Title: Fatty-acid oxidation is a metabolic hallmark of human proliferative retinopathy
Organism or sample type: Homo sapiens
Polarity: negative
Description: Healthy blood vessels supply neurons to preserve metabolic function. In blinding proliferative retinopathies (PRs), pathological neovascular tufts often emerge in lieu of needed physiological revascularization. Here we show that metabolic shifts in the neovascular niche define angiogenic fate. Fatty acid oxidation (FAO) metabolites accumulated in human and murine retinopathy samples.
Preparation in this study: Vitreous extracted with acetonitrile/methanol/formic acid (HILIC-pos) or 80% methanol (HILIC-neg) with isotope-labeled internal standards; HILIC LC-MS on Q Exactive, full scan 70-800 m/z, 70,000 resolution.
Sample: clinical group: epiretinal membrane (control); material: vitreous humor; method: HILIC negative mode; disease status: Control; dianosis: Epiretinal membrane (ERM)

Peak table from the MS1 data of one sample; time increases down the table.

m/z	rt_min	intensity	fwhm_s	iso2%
130.944	1.84	7.9e5	30	-
89.022	1.84	3.2e5	3	-
212.061	1.84	2.6e5	2	-
141.001	1.86	1.9e5	4	-
114.028	1.86	1.4e6	5	-
123.012	1.88	8.5e5	8	-
179.048	1.88	7.1e5	2	-
113.020	1.88	2.1e5	3	-
125.024	1.88	1.7e6	2	-
83.014	1.89	1.0e6	3	-
243.055	1.89	2.1e5	8	-
156.991	1.89	2.1e5	9	-
113.020	1.89	2.3e5	2	-
212.092	1.89	2.0e5	22	-
179.049	1.90	8.6e5	4	-
161.038	1.90	1.6e5	4	-
86.033	1.91	2.9e5	6	-
212.061	1.92	2.7e5	5	-
89.021	1.92	2.2e5	5	-
177.048	1.92	1.6e5	5	-
73.029	1.93	9.6e5	7	-
133.014	1.93	1.6e5	3	-
153.017	1.93	9.7e5	26	-
179.049	1.93	9.3e5	4	-
201.038	1.93	4.9e5	20	-
83.014	1.94	1.4e6	3	-
355.107	1.94	2.4e5	2	-
161.052	1.94	2.1e5	2	-
264.072	1.94	2.0e5	2	-
119.039	1.94	2.9e5	5	-
133.039	1.94	1.8e5	2	-
182.064	1.94	1.7e5	5	-
270.091	1.94	1.5e5	4	-
144.038	1.95	1.5e6	7	-
218.033	1.95	5.8e5	23	-
213.075	1.95	5.3e5	3	-
105.019	1.95	5.2e5	43	-
75.009	1.95	3.8e5	8	-
325.185	1.95	1.9e5	3	-
133.051	1.95	1.6e5	2	-
161.038	1.95	2.0e5	2	-
113.030	1.95	1.7e5	4	-
99.045	1.95	5.7e5	14	-
361.124	1.95	3.6e5	13	-
119.031	1.95	2.6e5	3	-
385.061	1.95	2.4e5	3	-
381.102	1.95	2.2e5	9	-
143.021	1.95	2.0e5	6	-
73.018	1.95	1.7e5	3	-
179.043	1.96	2.1e5	3	-
595.138	1.96	1.9e5	4	-
253.075	1.96	1.6e5	2	-
563.130	1.96	9.5e5	11	-
228.160	1.96	2.2e5	3	-
103.029	1.97	3.3e5	6	-
463.328	1.97	3.1e5	11	-
407.436	1.97	1.7e5	8	-
211.109	1.97	1.5e5	2	-
96.009	1.98	1.5e5	4	-
435.297	1.98	2.5e5	9	-
97.029	1.98	9.9e5	13	-
115.040	1.98	8.7e5	14	-
99.009	1.98	3.8e5	11	-
72.993	1.98	2.6e5	9	-
163.113	1.98	2.6e5	2	-
221.012	1.99	6.4e5	15	-
121.039	1.99	5.0e5	11	-
75.009	1.99	4.9e5	9	-
517.160	1.99	3.5e5	1	-
156.991	1.99	2.2e5	5	-
269.088	1.99	1.1e6	18	-
212.061	1.99	2.2e5	2	-
203.002	1.99	1.6e5	4	-
299.099	2.00	8.0e5	12	-
87.045	2.00	7.6e5	14	-
321.081	2.00	4.5e5	15	-
115.029	2.00	4.1e5	11	-
171.028	2.00	3.5e5	14	-
261.059	2.00	8.7e5	18	-
226.065	2.00	2.3e5	2	-
419.087	2.00	1.8e5	5	-
73.029	2.01	1.4e6	5	-
243.055	2.01	1.8e5	6	-
242.176	2.01	6.3e5	18	-
564.133	2.01	3.6e5	5	-
153.188	2.01	2.6e5	16	-
403.072	2.01	2.3e5	4	-
323.044	2.01	1.6e5	5	-
179.063	2.02	1.1e6	6	-
116.072	2.02	2.4e5	2	-
217.036	2.02	2.2e5	8	-
88.004	2.02	1.6e5	3	-
369.110	2.02	2.9e5	1	-
71.050	2.02	2.0e5	1	-
132.038	2.02	6.2e5	16	-
81.035	2.02	4.4e5	13	-
298.990	2.02	3.4e5	10	-
73.029	2.03	1.2e6	6	-
119.039	2.03	3.2e5	4	-
161.053	2.03	2.2e5	4	-
311.169	2.03	1.8e5	1	-
403.082	2.03	3.2e5	3	-
112.986	2.03	2.0e5	2	-
72.017	2.04	1.3e6	13	-
368.109	2.04	1.1e6	17	-
213.075	2.04	4.3e5	1	-
479.053	2.04	4.0e5	6	-
163.050	2.04	3.9e5	11	-
161.039	2.04	2.3e5	3	-
280.979	2.04	1.9e5	6	-
113.021	2.04	2.9e5	5	-
212.062	2.04	2.5e5	2	-
101.021	2.04	2.1e5	3	-
179.133	2.04	1.4e5	7	-
79.650	2.05	3.0e5	18	-
265.148	2.05	2.8e5	22	-
714.365	2.05	1.6e5	17	-
119.037	2.05	6.1e5	3	-
117.019	2.05	1.8e5	3	-
179.038	2.05	1.4e5	2	-
103.040	2.05	1.4e5	10	-
216.036	2.06	1.5e6	24	-
179.067	2.06	4.6e5	12	-
119.031	2.06	2.3e5	4	-
119.039	2.06	2.8e5	3	-
547.168	2.06	1.8e5	2	-
305.082	2.06	1.6e5	2	-
101.934	2.06	1.9e5	9	-
98.939	2.07	1.7e5	1	-
179.072	2.07	1.3e5	4	-
374.146	2.07	4.7e5	9	-
221.067	2.07	4.6e5	11	-
100.156	2.07	2.7e5	17	-
99.749	2.07	1.6e5	5	-
309.171	2.08	3.0e5	5	-
157.037	2.08	1.4e5	5	-
109.996	2.08	1.4e5	1	-
179.050	2.08	5.8e5	2	-
365.223	2.08	1.3e5	2	-
293.176	2.09	2.4e5	8	-
176.072	2.09	1.9e5	8	-
179.043	2.09	1.8e5	2	-
84.009	2.09	2.2e5	11	-
103.004	2.09	1.5e5	2	-
714.396	2.09	1.4e5	7	-
233.155	2.10	1.8e5	1	-
245.002	2.10	1.5e5	2	-
125.024	2.10	1.6e6	2	-
211.109	2.11	1.4e5	4	-
212.062	2.12	2.9e5	18	-
212.092	2.12	1.9e5	16	-
255.144	2.13	1.9e5	5	-
83.014	2.14	5.8e5	1	-
137.036	2.15	2.0e5	12	-
141.001	2.16	1.6e5	2	-
112.986	2.16	1.7e5	9	-
175.035	2.16	1.5e5	4	-
238.039	2.16	1.4e5	5	-
213.075	2.16	4.8e5	4	-
414.254	2.16	1.4e5	4	-
244.065	2.17	4.2e5	8	-
76.970	2.18	1.3e6	6	-
138.020	2.19	1.7e5	14	-
141.001	2.19	1.7e5	2	-
123.012	2.20	8.9e5	6	-
90.986	2.20	9.2e5	7	-
153.031	2.21	3.7e5	9	-
100.934	2.21	1.0e6	2	-
119.035	2.23	1.6e6	3	-
127.001	2.23	7.6e5	7	-
123.012	2.23	9.1e5	4	-
212.057	2.23	1.4e5	10	-
90.986	2.24	9.5e5	6	-
212.065	2.24	7.3e5	71	-
175.035	2.24	3.6e5	5	-
141.011	2.24	1.3e5	3	-
254.961	2.24	3.0e5	31	-
215.005	2.24	1.4e5	14	-
141.001	2.27	1.6e5	8	-
100.934	2.28	9.8e5	7	-
299.063	2.28	5.1e5	29	-
109.996	2.28	2.6e5	25	-
85.030	2.28	2.6e5	3	-
76.970	2.28	1.7e6	12	-
119.017	2.28	1.0e6	12	-
260.956	2.29	1.5e5	12	-
128.072	2.29	1.4e5	6	-
119.035	2.29	8.0e5	3	-
212.086	2.29	6.7e5	39	-
201.989	2.30	2.6e5	28	-
312.988	2.32	1.7e5	16	-
330.998	2.33	2.9e5	21	-
188.978	2.33	1.6e5	14	-
234.921	2.33	1.4e5	3	-
119.035	2.34	6.2e5	10	-
246.940	2.34	5.7e5	23	-
168.963	2.34	1.4e6	27	-
188.971	2.34	7.0e5	27	-
175.036	2.34	3.4e5	8	-
85.029	2.34	2.0e5	3	-
